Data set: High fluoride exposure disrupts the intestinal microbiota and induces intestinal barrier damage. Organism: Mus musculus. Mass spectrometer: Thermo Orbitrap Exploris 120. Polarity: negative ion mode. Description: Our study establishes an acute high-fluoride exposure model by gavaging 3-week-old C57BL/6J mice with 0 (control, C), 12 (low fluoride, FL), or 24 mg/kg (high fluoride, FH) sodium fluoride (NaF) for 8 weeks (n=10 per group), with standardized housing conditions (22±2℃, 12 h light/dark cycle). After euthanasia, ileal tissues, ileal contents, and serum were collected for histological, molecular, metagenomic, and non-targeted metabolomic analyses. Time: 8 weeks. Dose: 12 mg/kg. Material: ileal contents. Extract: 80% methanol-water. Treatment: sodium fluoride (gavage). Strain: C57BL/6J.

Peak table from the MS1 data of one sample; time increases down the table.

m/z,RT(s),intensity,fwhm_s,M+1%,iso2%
468.2842,411,4.6e5,5,-,-
540.3054,411,4.1e5,4,-,-
555.3379,411,4.1e5,2,-,-
572.4804,412,2.7e6,4,42,36
100.9293,412,1.5e6,10,-,-
598.4966,412,1.3e6,4,-,-
433.3310,412,7.9e5,3,34,-
100.9603,412,6.5e5,2,-,-
718.6113,412,5.3e5,3,-,-
612.4755,412,5.0e5,3,42,-
467.2811,412,4.5e5,3,-,-
129.9284,412,3.8e5,1,-,-
365.2456,412,1.2e6,2,23,37
132.8676,412,7.6e5,28,-,-
640.4701,412,5.5e5,2,39,-
83.9311,412,5.5e5,7,-,-
592.4906,412,4.6e5,3,-,-
591.4946,412,4.4e5,3,-,-
681.4572,412,4.1e5,5,-,-
481.2972,412,4.1e5,6,-,-
716.5955,412,4.0e5,3,45,-
406.3165,412,3.5e5,3,-,-
541.4462,412,3.4e5,3,-,-
686.4653,412,1.3e6,4,49,-
427.1994,412,1.2e6,3,20,-
529.1193,413,1.5e6,3,37,18
836.6361,413,3.5e5,3,-,-
492.1074,413,3.3e5,2,-,-
341.1414,413,1.4e6,3,31,-
680.4551,413,8.4e5,5,-,-
599.4998,413,8.2e5,4,-,-
412.2883,413,5.8e5,2,-,-
512.2131,413,4.3e5,3,-,-
654.4394,413,1.8e6,16,61,24
490.1099,413,3.6e5,4,-,-
144.9305,414,6.8e5,6,-,-
593.4051,414,5.0e5,3,52,-
197.8076,414,1.8e6,11,-,-
458.0921,414,4.1e5,2,-,-
720.3744,414,5.9e5,2,-,-
549.3633,414,7.0e5,3,48,-
703.5715,415,8.3e5,3,-,-
409.2434,415,4.4e5,3,-,-
100.9077,415,3.2e5,1,-,-
396.2236,415,1.4e6,3,-,-
373.1972,415,1.2e6,2,-,-
199.8046,415,8.5e5,11,-,-
94.8093,415,7.0e5,3,-,-
418.2439,415,4.6e5,3,-,-
799.5402,415,4.2e5,3,-,-
416.1498,415,3.7e5,3,-,-
433.1529,415,2.6e6,3,30,17
423.2591,415,5.2e5,3,39,-
195.8105,416,1.4e6,11,-,-
704.5749,416,4.8e5,3,-,-
689.5564,416,1.3e6,3,50,-
878.4918,416,4.0e5,3,-,-
421.2442,416,3.3e5,2,-,-
397.2246,416,3.3e5,3,-,-
153.8683,416,5.2e5,12,-,-
704.4319,416,5.0e5,3,37,-
429.1732,416,3.8e5,3,-,-
335.9115,417,3.5e5,17,-,-
299.2585,417,3.5e5,4,-,-
117.0191,417,3.3e5,6,-,-
155.8653,417,4.1e5,7,-,-
367.2634,417,3.9e5,2,-,-
714.4614,418,4.0e5,8,39,-
200.8585,418,2.5e6,20,-,-
234.8194,418,1.2e6,14,-,-
236.8166,418,5.3e5,13,-,-
235.8196,419,3.2e5,7,-,-
505.3738,419,9.4e5,3,-,-
591.2656,420,3.6e5,14,-,-
100.9363,420,2.0e6,2,-,-
409.2043,420,1.3e6,5,31,-
423.3083,420,4.2e5,11,-,-
357.3272,420,3.8e5,8,-,-
455.2460,421,2.2e6,7,33,9
391.2973,421,4.6e5,7,34,-
117.9284,421,2.6e6,3,-,-
567.4617,421,9.8e5,3,35,-
395.3521,421,6.7e5,11,30,-
455.2108,421,4.2e5,3,34,-
672.4060,421,3.8e5,17,-,-
606.4834,422,5.3e5,9,42,35
616.5152,422,8.7e5,10,45,-
100.9291,422,8.5e5,7,-,-
688.4443,422,4.9e5,10,55,-
380.3155,422,4.1e5,3,-,-
402.3004,423,5.2e5,3,-,-
549.3634,423,8.2e5,3,-,-
508.3398,423,4.1e5,24,-,-
201.8586,423,6.2e5,18,-,-
565.2288,423,3.7e5,21,-,-
244.8482,424,6.1e5,16,-,-
117.9284,424,2.4e6,2,-,-
407.2464,425,8.6e5,6,35,8
379.3207,425,6.5e5,6,-,-
144.9160,425,4.6e5,6,-,-
577.4826,426,3.6e5,8,-,-
368.3160,427,3.6e5,3,-,-
417.3131,428,4.1e5,7,41,33
481.2619,429,2.5e6,9,37,-
100.9289,429,6.2e5,6,-,-
761.4954,429,6.2e5,7,-,-
739.5138,429,2.7e6,8,58,16
313.8356,429,8.7e5,23,-,-
811.4444,429,6.4e5,7,57,-
449.3240,429,5.7e5,10,31,-
310.8411,429,4.4e5,20,-,-
693.5084,431,6.6e5,7,41,-
100.9386,431,6.6e5,2,-,-
116.9315,431,3.6e5,2,-,-
762.4985,431,3.2e5,6,-,-
484.2799,431,6.5e5,14,-,-
377.2720,431,4.8e5,5,24,-
428.3162,431,1.0e6,3,36,-
528.2413,431,3.4e5,3,48,-
715.5141,432,2.2e6,7,50,13
405.1729,432,6.8e5,4,28,-
483.2776,433,1.7e6,14,-,-
787.4447,433,3.2e5,7,54,-
117.9284,433,2.4e6,1,-,-
399.1836,433,4.2e5,4,36,-
737.4932,433,3.7e5,6,-,-
299.2586,434,2.0e6,4,22,-
100.9291,434,4.9e5,3,-,-
134.8650,434,5.5e5,24,-,-
451.3398,435,4.8e5,13,-,-
425.2354,435,4.1e5,8,-,-
284.8407,435,5.2e5,15,-,-
256.8458,436,4.1e5,15,29,-
696.4062,436,3.5e5,5,57,-
102.9377,436,4.9e5,9,-,-
495.3137,436,4.6e5,7,-,-
184.9156,436,3.8e5,11,-,-
379.1572,437,2.2e6,1,-,-
409.2251,437,4.8e5,6,23,-
102.9376,438,9.6e5,1,-,-
453.2662,438,3.7e5,5,34,-
394.3319,438,9.0e5,4,-,-
413.2238,438,4.9e5,6,-,-
316.9472,438,3.8e5,4,-,-
623.4994,438,2.0e6,5,44,14
100.9290,438,1.2e6,4,-,-
533.2913,438,7.8e5,13,34,-
215.0324,438,5.3e5,4,-,-
248.9600,438,5.0e5,6,-,-
522.4964,438,3.9e5,4,-,-
435.2198,438,3.3e5,4,-,-
589.4739,438,3.2e5,4,-,-
443.2460,438,1.3e6,3,37,-
194.9055,438,5.7e5,4,-,-
888.6751,438,5.2e5,4,53,-
195.9972,438,4.2e5,11,-,-
83.9311,438,3.4e5,6,-,-
572.4805,439,1.8e6,4,38,28
99.9257,439,1.6e6,5,-,-
890.6919,439,1.1e6,4,52,-
187.0469,439,9.5e5,4,-,-
476.2773,439,9.0e5,4,31,-
728.6395,439,8.4e5,3,46,-
118.9325,439,7.5e5,5,-,-
718.6117,439,6.1e5,4,42,33
467.3004,439,6.1e5,8,-,-
481.3522,439,5.0e5,3,-,-
419.3286,439,4.6e5,4,28,41
736.5181,439,3.8e5,7,-,-
800.5701,439,3.3e5,3,61,-
118.9267,439,2.7e6,4,-,-
635.4154,439,9.9e5,3,37,-
661.4669,439,9.3e5,5,40,-
230.0526,439,9.0e5,3,-,-
133.9233,439,8.5e5,5,-,-
588.4668,439,7.8e5,4,-,-
602.4454,439,6.6e5,4,36,-
916.6671,439,6.2e5,3,75,45
100.9390,439,6.1e5,5,-,-
817.5009,439,5.9e5,6,58,-
416.0736,439,5.7e5,4,-,-
439.3782,439,3.8e5,3,-,-
714.6228,439,3.5e5,3,49,-
144.0413,439,3.4e5,4,-,-
860.6444,439,3.4e5,4,-,-
594.3948,439,2.1e6,4,50,-
442.1654,439,1.3e6,4,29,-
521.4930,439,1.1e6,7,-,-
102.9376,439,1.0e6,1,-,-
479.2785,439,8.5e5,4,32,-
689.5214,439,7.5e5,3,-,-
467.3132,439,7.5e5,5,-,-
574.4506,439,7.5e5,3,-,-
100.9069,439,4.1e5,5,-,-
130.9288,439,4.1e5,5,-,-
877.6804,439,3.7e5,4,-,-
511.3053,439,3.4e5,5,-,-
113.9260,440,1.4e6,6,-,-
100.9378,440,1.3e6,5,-,-
144.9308,440,7.4e5,5,-,-
738.5034,440,6.1e5,13,-,-
84.9385,440,5.6e5,5,-,-
100.9406,440,5.1e5,2,-,-
623.4517,440,4.7e5,4,48,-
818.6346,440,4.2e5,4,53,-
409.3676,440,4.2e5,2,-,-
764.5492,440,4.1e5,5,-,-
497.2888,440,3.7e5,5,-,-
616.5149,440,3.3e5,4,-,-
144.9128,440,3.3e5,4,-,-
165.0189,440,1.4e6,3,-,-
100.9297,440,1.3e6,5,-,-
187.9415,440,8.4e5,5,-,-
452.2771,440,8.1e5,6,-,-
507.2722,440,6.8e5,6,32,-
418.0707,440,6.2e5,3,-,-
616.4613,440,6.0e5,4,45,-
100.9282,440,5.8e5,8,-,-
232.9309,440,5.6e5,4,-,-
637.4305,440,5.2e5,3,55,-
474.2853,440,3.3e5,6,-,-
328.9030,440,6.6e5,5,-,-
833.5170,440,4.1e5,6,-,-
100.9602,440,4.0e5,3,-,-
607.4206,440,2.5e6,4,43,8
102.9375,440,8.2e5,1,-,-
144.9167,440,7.1e5,3,-,-
255.2325,440,5.9e5,4,-,-
160.9351,440,3.4e5,4,-,-
199.8507,440,3.3e5,5,-,-
597.3920,441,6.9e5,4,-,-
100.9293,441,7.4e5,3,-,-
153.8684,441,3.4e5,2,-,-
257.8560,442,5.6e5,3,-,-
144.9173,442,3.5e5,3,-,-
260.9157,442,1.1e6,4,-,-
100.9300,442,4.3e5,3,-,-
262.9112,443,4.8e5,3,-,-
403.1627,443,1.2e6,3,24,41
408.8460,443,1.1e6,3,-,-
292.8534,443,4.5e5,5,-,-
761.3278,443,3.8e5,2,36,82
275.9403,443,3.8e5,4,-,-
551.0933,443,2.1e6,3,23,86
410.8412,443,9.6e5,3,-,-
334.8219,443,5.6e5,3,-,-
555.0852,443,5.0e5,3,34,29
136.8944,443,3.7e5,3,-,-
332.8258,444,1.1e6,3,-,-
699.0235,444,8.4e5,2,22,95
703.0156,444,5.2e5,2,29,-
558.7721,444,5.1e5,2,-,-
442.7790,444,4.8e5,3,21,38
148.9387,444,1.6e6,3,-,-
440.7818,444,6.7e5,5,-,-
130.9394,444,5.5e5,3,-,-
480.7562,444,5.2e5,3,-,-
150.9161,444,3.9e5,4,-,-
848.9495,444,3.9e5,2,44,71
312.8645,444,3.3e5,2,-,-
638.7150,444,1.8e6,2,20,77
366.7835,444,1.6e6,3,15,67
104.9288,444,1.3e6,3,-,-
636.7191,444,1.3e6,2,13,-
330.8300,444,1.1e6,3,-,-
296.8691,444,7.7e5,2,-,-
642.7081,444,6.4e5,2,17,37
150.9341,444,6.2e5,3,-,-
298.8645,444,5.8e5,3,-,-
556.7764,444,4.7e5,3,-,-
478.7598,444,4.2e5,3,-,-
496.7759,444,3.7e5,2,-,-
610.7198,444,3.6e5,2,-,-
786.6453,444,3.4e5,2,-,-
482.7525,444,3.3e5,2,-,-
337.8616,444,1.1e6,2,-,-
626.2238,444,1.1e6,3,30,38
90.9334,444,7.2e5,3,-,-
196.9215,444,6.9e5,3,-,-
485.7916,444,4.1e5,2,-,-
370.7753,444,3.9e5,3,-,-
314.8596,444,3.4e5,2,-,-
487.7882,444,3.3e5,2,-,-
462.7893,444,3.2e5,2,-,-
322.8861,445,2.0e6,2,5,30
480.3077,445,9.1e5,4,20,-
470.8165,445,8.5e5,2,-,-
472.8122,445,7.5e5,2,-,-
351.8665,445,7.3e5,4,-,-
189.9312,445,6.2e5,2,-,-
514.7129,445,6.1e5,3,17,102
357.8487,445,3.6e5,4,-,-
174.9558,445,2.3e6,2,-,-
384.1600,445,2.0e6,2,24,-
218.8531,445,1.7e6,8,-,-
174.8635,445,1.5e6,6,-,-
362.8743,445,1.3e6,7,29,12
599.3194,445,8.0e5,5,-,-
220.8486,445,6.4e5,6,-,-
323.8719,445,6.2e5,3,-,-
486.7886,445,1.4e6,2,-,-
176.8589,445,6.4e5,5,-,-
320.8856,445,5.0e5,3,-,-
246.8859,445,4.6e5,4,-,-
796.5334,445,4.2e5,4,42,-
634.7188,445,3.5e5,2,-,-
311.1680,445,4.8e5,13,-,-
645.3247,445,4.1e5,4,31,-
189.8506,445,3.8e5,7,-,-
512.7138,445,3.8e5,2,-,-
585.3399,445,3.5e5,6,36,-
496.2665,445,3.4e5,4,-,-
85.9464,445,3.3e5,4,-,-
129.9361,446,2.7e6,4,-,-
438.7835,446,1.4e6,4,18,-
484.7887,446,7.4e5,3,-,-
328.8293,446,3.7e5,3,-,-
571.2881,446,1.9e6,5,31,8
121.9994,446,1.5e6,33,-,-
174.9257,446,4.4e5,4,-,-
653.3298,446,3.7e5,6,-,-
624.2235,446,1.2e6,6,-,-
478.2930,446,5.5e5,6,23,-
349.8662,446,5.1e5,4,22,-
91.0035,447,2.5e6,6,-,-
149.9942,447,5.7e5,20,-,-
364.7831,447,5.2e5,6,-,-
501.0876,447,3.6e5,4,-,-
116.9237,447,4.6e5,1,-,-
625.2261,447,4.5e5,5,-,-
207.9182,447,3.4e5,4,-,-
494.7887,448,1.1e6,7,25,-
221.0852,448,4.5e5,6,-,-
464.7084,448,4.8e5,5,25,-
258.8561,448,3.4e5,6,-,-
358.8401,448,3.4e5,7,-,-
101.9335,448,2.6e6,3,-,-
514.2838,448,1.1e6,6,24,-
466.7938,448,8.7e5,8,-,-
236.8344,448,4.1e5,5,-,-
288.8582,449,1.2e6,6,11,-
434.7134,449,7.7e5,5,-,-
161.9132,449,5.5e5,3,-,-
135.8945,449,4.9e5,5,-,-
403.7858,449,3.8e5,7,-,-
361.7752,449,3.8e5,3,-,-
588.5586,449,3.4e5,2,48,46
234.8194,449,2.3e6,3,-,-
314.7832,449,1.5e6,3,23,-
257.8560,449,1.2e6,6,-,-
201.8587,449,1.2e6,3,-,-
136.8914,449,1.2e6,5,-,-
299.7757,449,7.7e5,3,-,-
198.8640,449,6.2e5,3,-,-
235.8196,449,5.0e5,3,-,-
262.8504,449,4.0e5,6,-,-
219.8324,449,3.9e5,3,-,-
197.8563,449,3.8e5,3,-,-
416.7028,449,2.6e6,3,36,21
217.8536,449,2.6e6,3,-,-
246.8634,449,1.8e6,6,-,-
214.8589,449,1.2e6,3,-,-
306.7491,449,9.4e5,3,21,35
244.8482,449,9.4e5,3,-,-
236.8166,449,7.8e5,3,-,-
253.7933,449,6.6e5,3,-,-
488.6332,449,5.8e5,3,49,44
414.7082,449,5.5e5,3,32,-
235.8273,449,5.5e5,3,-,-
256.8459,449,5.3e5,3,-,-
287.7754,449,4.9e5,3,22,-
341.7178,449,4.3e5,2,-,-
282.8213,449,3.9e5,5,-,-
390.7780,449,3.3e5,3,-,-
357.7808,449,3.2e5,3,30,-
280.8244,449,1.2e6,5,-,-
433.7050,449,5.6e5,4,-,-
227.9000,449,4.7e5,3,-,-
297.7326,449,4.7e5,2,-,-
255.7904,449,4.0e5,3,-,-
272.7877,449,3.5e5,3,-,-
295.7358,449,3.2e5,2,-,-
197.8076,450,1.3e6,3,-,-
305.1241,450,1.0e6,10,-,-
462.7081,450,8.5e5,5,-,-
346.5788,450,5.4e5,5,42,-
259.8552,450,3.9e5,6,-,-
379.7857,450,3.5e5,7,-,-
121.9043,450,3.4e5,8,-,-
195.8105,450,9.9e5,3,-,-
199.8046,450,6.2e5,3,-,-
163.8970,450,1.9e6,7,-,-
119.9073,450,1.1e6,7,-,-
289.1206,450,8.2e5,9,-,-
407.7803,450,7.4e5,8,-,-
188.9328,450,6.2e5,18,-,-
436.7835,450,5.6e5,8,-,-
153.8683,450,5.4e5,5,-,-
155.8653,450,3.3e5,5,-,-
165.8941,451,6.5e5,7,-,-
